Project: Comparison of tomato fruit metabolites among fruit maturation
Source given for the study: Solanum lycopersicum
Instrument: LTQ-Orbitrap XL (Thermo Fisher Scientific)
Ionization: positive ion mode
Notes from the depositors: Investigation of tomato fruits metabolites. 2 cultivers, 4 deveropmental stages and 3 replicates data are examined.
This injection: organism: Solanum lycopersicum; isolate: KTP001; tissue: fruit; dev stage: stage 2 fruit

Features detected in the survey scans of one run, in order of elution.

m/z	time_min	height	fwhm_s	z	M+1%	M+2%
534.937	67.38	4.9e4	27	-	-	-
327.046	67.45	5.4e4	16	-	-	-
199.164	67.45	5.3e4	54	-	-	-
235.176	67.48	5.5e4	23	-	-	-
577.823	67.48	3.2e4	12	-	-	-
384.347	67.54	6.1e4	25	1	25	-
338.342	67.61	6.3e4	29	-	-	-
235.176	67.64	6.8e4	12	-	-	-
327.059	67.70	4.3e4	21	-	-	-
199.168	67.74	5.6e4	8	-	-	-
310.310	67.77	7.2e4	19	1	18	-
199.165	67.80	5.7e4	41	-	-	-
577.645	67.80	4.0e4	14	-	-	-
577.663	67.80	3.8e4	17	-	-	-
577.860	67.90	3.5e4	12	-	-	-
327.051	67.93	5.0e4	16	-	-	-
195.088	67.96	9.1e4	54	-	-	-
540.612	67.96	6.2e4	23	-	-	-
235.175	68.03	5.7e4	53	-	-	-
327.060	68.03	4.0e4	33	-	-	-
195.088	68.29	8.6e4	10	-	-	-
230.102	68.32	1.7e5	1667	-	-	-
199.167	68.48	5.4e4	29	-	-	-
327.062	68.55	5.1e4	12	-	-	-
236.178	68.55	4.5e4	211	-	-	-
577.584	68.55	3.2e4	17	-	-	-
199.180	68.58	3.8e4	45	-	-	-
327.093	68.74	3.5e4	14	-	-	-
327.087	68.77	3.9e4	18	-	-	-
199.180	68.77	3.2e4	21	-	-	-
327.077	68.81	4.4e4	31	-	-	-
235.170	68.84	3.1e4	66	-	-	-
199.161	68.87	5.0e4	45	-	-	-
327.070	68.94	4.8e4	35	-	-	-
540.612	68.97	6.0e4	18	-	-	-
235.175	69.00	5.5e4	31	-	-	-
327.083	69.00	3.6e4	27	-	-	-
195.088	69.03	8.6e4	72	1	13	-
235.188	69.10	3.6e4	27	-	-	-
199.164	69.20	5.5e4	33	-	-	-
235.185	69.23	1.1e5	18	-	-	-
171.102	69.30	3.2e4	94	-	-	-
199.166	69.49	5.7e4	19	-	-	-
577.840	69.49	3.7e4	15	-	-	-
327.078	69.49	3.2e4	10	-	-	-
811.919	69.59	3.2e4	29	-	-	-
818.412	69.65	4.0e4	29	-	-	-
235.175	69.68	5.7e4	48	-	-	-
534.937	69.68	4.9e4	8	-	-	-
327.085	69.71	4.7e4	25	-	-	-
199.167	69.75	5.2e4	33	-	-	-
327.097	69.78	4.0e4	6	-	-	-
327.100	69.84	5.0e4	12	-	-	-
811.919	69.88	3.6e4	17	-	-	-
327.075	70.07	4.8e4	13	-	-	-
199.169	70.10	4.8e4	8	-	-	-
199.162	70.16	5.1e4	9	-	-	-
199.164	70.23	6.2e4	10	-	-	-
235.176	70.35	5.7e4	12	-	-	-
327.059	70.35	4.4e4	13	-	-	-
235.186	70.38	8.3e4	27	-	-	-
235.175	70.38	7.4e4	21	-	-	-
195.088	70.48	9.0e4	66	-	-	-
327.067	70.51	4.3e4	23	-	-	-
199.169	70.54	5.0e4	15	-	-	-
577.741	70.67	3.3e4	34	-	-	-
199.171	70.70	5.0e4	21	-	-	-
238.071	70.76	5.6e4	667	-	-	-
235.175	70.83	4.8e4	25	-	-	-
199.173	70.86	5.0e4	25	-	-	-
577.926	70.86	3.9e4	23	-	-	-
327.061	70.89	3.9e4	11	-	-	-
540.612	70.92	6.3e4	11	-	-	-
534.937	70.95	5.1e4	15	-	-	-
199.174	71.02	3.9e4	27	-	-	-
199.177	71.21	3.6e4	27	-	-	-
199.179	71.43	5.4e4	27	-	-	-
628.195	71.43	4.8e4	17	1	39	33
327.063	71.53	3.4e4	15	-	-	-
195.088	71.66	9.1e4	29	-	-	-
199.181	71.82	6.9e4	14	-	-	-
204.087	71.82	5.4e4	1265	-	-	-
327.054	71.82	5.1e4	10	-	-	-
327.058	72.05	3.2e4	18	-	-	-
195.088	72.18	7.3e4	104	-	-	-
235.184	72.21	9.4e4	10	-	-	-
378.044	72.21	4.6e4	16	-	-	-
327.073	72.21	3.8e4	25	-	-	-
199.186	72.31	4.5e4	25	-	-	-
235.174	72.31	3.4e4	51	-	-	-
199.188	72.41	4.2e4	20	-	-	-
327.093	72.67	3.2e4	16	-	-	-
199.182	72.74	4.3e4	37	-	-	-
199.179	72.77	4.8e4	16	-	-	-
350.326	72.77	3.2e4	31	-	-	-
235.175	72.87	5.5e4	33	-	-	-
327.096	72.87	4.2e4	19	-	-	-
199.183	72.90	5.5e4	14	-	-	-
327.084	72.90	4.4e4	31	-	-	-
235.185	72.96	6.2e4	16	-	-	-
